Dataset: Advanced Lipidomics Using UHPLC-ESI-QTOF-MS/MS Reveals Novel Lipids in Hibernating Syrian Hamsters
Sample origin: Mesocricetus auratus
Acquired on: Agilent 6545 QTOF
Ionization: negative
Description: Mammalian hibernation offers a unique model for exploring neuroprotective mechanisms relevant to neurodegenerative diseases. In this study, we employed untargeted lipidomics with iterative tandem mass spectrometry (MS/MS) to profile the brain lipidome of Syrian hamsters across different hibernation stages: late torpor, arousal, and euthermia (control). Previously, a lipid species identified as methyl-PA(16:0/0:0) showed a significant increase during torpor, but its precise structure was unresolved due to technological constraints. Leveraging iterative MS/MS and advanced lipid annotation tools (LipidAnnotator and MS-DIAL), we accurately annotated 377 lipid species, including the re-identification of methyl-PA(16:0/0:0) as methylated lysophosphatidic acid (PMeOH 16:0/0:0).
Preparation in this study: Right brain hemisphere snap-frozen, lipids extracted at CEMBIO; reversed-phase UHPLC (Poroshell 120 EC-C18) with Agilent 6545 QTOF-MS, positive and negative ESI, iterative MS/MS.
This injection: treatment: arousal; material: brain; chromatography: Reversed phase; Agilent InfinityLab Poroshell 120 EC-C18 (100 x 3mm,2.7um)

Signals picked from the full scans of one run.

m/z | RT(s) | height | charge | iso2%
219.102 | 66 | 8.1e2 | - | -
171.139 | 67 | 3.2e3 | 1 | -
161.006 | 68 | 2.6e3 | - | -
194.082 | 68 | 1.3e3 | - | -
341.211 | 68 | 1.3e3 | - | -
315.253 | 68 | 8.8e2 | - | -
134.018 | 68 | 8.5e2 | - | -
290.091 | 69 | 9.0e2 | - | -
289.086 | 69 | 2.6e3 | - | -
263.165 | 69 | 9.7e2 | - | -
293.211 | 69 | 8.2e2 | - | -
317.212 | 71 | 2.0e3 | - | -
301.217 | 71 | 8.6e2 | - | -
318.215 | 71 | 7.8e2 | - | -
173.104 | 72 | 1.6e3 | - | -
297.153 | 75 | 1.6e3 | - | -
185.155 | 76 | 2.0e3 | - | -
345.241 | 77 | 8.8e2 | - | -
208.098 | 78 | 3.0e3 | 1 | -
200.954 | 80 | 1.0e3 | - | -
297.243 | 82 | 5.5e3 | 1 | -
295.227 | 83 | 2.9e3 | 1 | -
359.291 | 83 | 9.1e2 | - | -
223.170 | 84 | 1.2e3 | - | -
169.972 | 85 | 9.0e2 | - | -
216.978 | 86 | 1.1e3 | - | -
233.155 | 86 | 1.1e3 | - | -
317.212 | 87 | 1.9e3 | 1 | -
299.258 | 87 | 1.1e3 | - | -
347.259 | 87 | 1.0e3 | 1 | -
223.023 | 87 | 8.9e2 | - | -
311.168 | 88 | 5.7e3 | 1 | -
319.228 | 89 | 4.4e3 | - | -
341.211 | 89 | 8.2e2 | - | -
102.965 | 89 | 1.8e3 | - | -
346.260 | 89 | 8.3e2 | - | -
485.068 | 90 | 9.9e2 | - | -
353.200 | 90 | 4.1e3 | 1 | -
250.144 | 90 | 1.8e3 | - | -
178.972 | 90 | 8.6e2 | - | -
343.228 | 91 | 3.3e3 | 1 | -
666.060 | 92 | 1.0e3 | 1 | -
217.003 | 93 | 2.8e3 | - | -
397.225 | 93 | 2.1e3 | - | -
269.212 | 94 | 1.5e3 | 1 | -
619.288 | 94 | 9.3e2 | - | -
441.252 | 94 | 1.3e3 | 1 | -
485.278 | 94 | 8.1e2 | - | -
282.957 | 95 | 2.3e3 | - | -
223.025 | 98 | 9.0e2 | - | -
590.249 | 98 | 1.6e3 | 1 | -
362.291 | 98 | 1.2e3 | - | -
165.040 | 98 | 8.6e2 | - | -
174.953 | 98 | 8.5e2 | - | -
124.966 | 99 | 2.2e3 | - | -
619.288 | 100 | 2.4e3 | 1 | -
319.229 | 100 | 9.1e2 | - | -
433.316 | 102 | 1.8e3 | - | -
555.272 | 102 | 2.6e3 | 1 | -
410.237 | 103 | 1.1e3 | - | -
325.184 | 104 | 5.8e3 | 1 | -
293.179 | 104 | 5.0e3 | 1 | -
431.301 | 104 | 3.0e3 | 1 | -
485.139 | 105 | 8.0e2 | - | -
123.969 | 106 | 2.6e3 | - | -
531.271 | 106 | 8.8e2 | - | -
360.254 | 107 | 8.7e2 | - | -
269.212 | 109 | 1.5e3 | 1 | -
428.338 | 109 | 1.2e3 | - | -
143.991 | 110 | 1.3e3 | - | -
271.227 | 112 | 9.8e2 | - | -
364.960 | 113 | 1.4e3 | - | -
251.201 | 116 | 3.3e3 | 1 | -
430.353 | 116 | 9.2e2 | - | -
552.330 | 117 | 1.6e3 | 1 | -
626.345 | 117 | 9.0e2 | 1 | -
388.285 | 118 | 1.8e3 | - | -
342.264 | 119 | 3.5e3 | 1 | -
446.963 | 119 | 1.2e3 | - | -
167.975 | 120 | 2.5e3 | - | -
169.973 | 120 | 8.2e2 | - | -
431.301 | 120 | 3.0e3 | 1 | -
206.936 | 120 | 1.0e3 | - | -
409.305 | 120 | 8.3e2 | - | -
602.346 | 121 | 1.4e3 | 1 | -
571.288 | 121 | 1.6e3 | 1 | -
281.227 | 121 | 1.4e3 | - | -
239.201 | 122 | 5.7e3 | 1 | -
606.281 | 122 | 1.2e3 | 1 | -
433.316 | 122 | 1.1e3 | - | -
337.205 | 123 | 2.9e3 | - | -
450.262 | 123 | 1.6e3 | 1 | -
180.940 | 123 | 1.2e3 | - | -
708.349 | 125 | 8.3e2 | - | -
626.346 | 125 | 5.3e3 | 1 | 9
582.281 | 125 | 1.2e3 | 1 | -
664.286 | 126 | 9.7e2 | - | -
101.967 | 127 | 2.4e3 | - | -
644.236 | 130 | 1.7e3 | 1 | -
309.204 | 130 | 1.4e3 | - | -
852.289 | 130 | 9.8e2 | 1 | -
509.288 | 130 | 9.0e2 | - | -
546.260 | 130 | 8.2e2 | 1 | -
688.283 | 130 | 4.8e3 | 1 | 14
285.181 | 130 | 2.6e3 | - | -
770.287 | 130 | 2.1e3 | 1 | -
368.280 | 130 | 2.0e3 | - | -
622.255 | 130 | 1.4e3 | 1 | -
710.265 | 130 | 1.4e3 | - | -
632.275 | 130 | 1.3e3 | 1 | -
726.240 | 130 | 1.1e3 | 1 | -
279.229 | 130 | 9.2e2 | - | -
714.278 | 130 | 8.1e2 | - | -
1049.563 | 130 | 7.8e2 | 1 | -
684.348 | 131 | 9.2e2 | 1 | -
381.231 | 131 | 1.3e3 | 1 | -
597.304 | 131 | 9.3e2 | 1 | -
497.076 | 132 | 9.7e2 | - | -
578.346 | 133 | 2.0e3 | 1 | -
522.282 | 134 | 3.6e3 | 1 | -
544.265 | 134 | 8.2e2 | 1 | -
746.287 | 135 | 1.7e3 | 1 | -
598.254 | 135 | 1.2e3 | - | -
702.239 | 135 | 1.1e3 | - | -
664.283 | 135 | 4.3e3 | 1 | 9
620.236 | 135 | 1.2e3 | 1 | -
608.275 | 135 | 1.2e3 | 1 | -
686.265 | 135 | 1.1e3 | - | -
828.290 | 135 | 1.0e3 | - | -
724.222 | 135 | 9.2e2 | - | -
425.258 | 136 | 1.1e3 | - | -
223.027 | 137 | 4.8e3 | 1 | 13
239.061 | 137 | 2.6e3 | - | -
165.040 | 137 | 7.8e2 | - | -
476.277 | 138 | 2.5e3 | 1 | -
509.288 | 139 | 1.9e3 | 1 | -
305.022 | 139 | 9.6e2 | - | -
188.959 | 140 | 7.8e2 | - | -
347.010 | 141 | 1.2e3 | - | -
335.220 | 142 | 3.0e3 | 1 | -
323.259 | 142 | 2.0e3 | - | -
279.269 | 142 | 9.7e2 | - | -
423.251 | 143 | 1.4e3 | 1 | -
759.457 | 144 | 4.7e3 | 1 | 16
412.211 | 144 | 4.1e3 | 1 | -
349.215 | 144 | 3.9e3 | 1 | -
363.209 | 144 | 3.8e3 | 1 | 32
553.400 | 144 | 3.8e3 | 1 | -
393.242 | 144 | 3.5e3 | 1 | 13
191.181 | 144 | 2.8e3 | - | -
655.245 | 144 | 2.5e3 | 1 | -
411.215 | 144 | 2.1e3 | - | -
305.215 | 144 | 1.7e3 | 1 | -
529.194 | 144 | 1.6e3 | 1 | 23
301.217 | 144 | 1.4e3 | 1 | -
813.428 | 144 | 1.2e3 | 1 | -
485.222 | 144 | 1.0e3 | - | -
636.349 | 144 | 1.0e3 | - | -
633.179 | 144 | 1.0e3 | - | -
737.245 | 144 | 8.1e2 | 1 | -
473.192 | 144 | 8.0e2 | - | -
797.412 | 144 | 7.9e2 | 1 | -
599.236 | 144 | 7.8e2 | - | -
1248.233 | 145 | 5.9e3 | 1 | 13
435.229 | 145 | 5.3e3 | 1 | -
573.242 | 145 | 4.5e3 | 1 | 10
841.460 | 145 | 2.8e3 | 1 | 14
735.523 | 145 | 1.7e3 | 1 | 37
385.191 | 145 | 1.7e3 | 1 | 43
463.207 | 145 | 1.6e3 | 1 | -
517.233 | 145 | 1.5e3 | 1 | -
822.565 | 145 | 1.4e3 | 1 | -
923.463 | 145 | 1.4e3 | 1 | -
429.209 | 145 | 1.3e3 | - | -
249.186 | 145 | 1.2e3 | - | -
551.178 | 145 | 1.1e3 | - | -
309.222 | 145 | 1.0e3 | - | -
175.149 | 145 | 1.0e3 | - | -
747.541 | 145 | 9.5e2 | 1 | -
392.246 | 145 | 9.4e2 | - | -
115.920 | 145 | 9.0e2 | - | -
1027.676 | 145 | 8.9e2 | 1 | -
567.224 | 145 | 8.5e2 | - | -
715.181 | 145 | 8.5e2 | - | -
219.139 | 145 | 8.3e2 | - | -
627.212 | 145 | 8.1e2 | - | -
879.416 | 145 | 7.7e2 | - | -
447.191 | 145 | 2.4e3 | 1 | 27
229.196 | 145 | 2.3e3 | 1 | -
545.210 | 145 | 2.2e3 | 1 | -
666.484 | 145 | 2.0e3 | 1 | -
434.234 | 145 | 1.4e3 | - | -
733.525 | 145 | 1.2e3 | 1 | -
431.218 | 145 | 1.1e3 | - | -
415.223 | 145 | 1.0e3 | - | -
526.294 | 146 | 1.3e3 | - | -
507.213 | 146 | 8.5e2 | - | -
313.238 | 146 | 7.9e2 | - | -
143.991 | 150 | 1.0e3 | - | -
366.301 | 150 | 1.0e3 | - | -
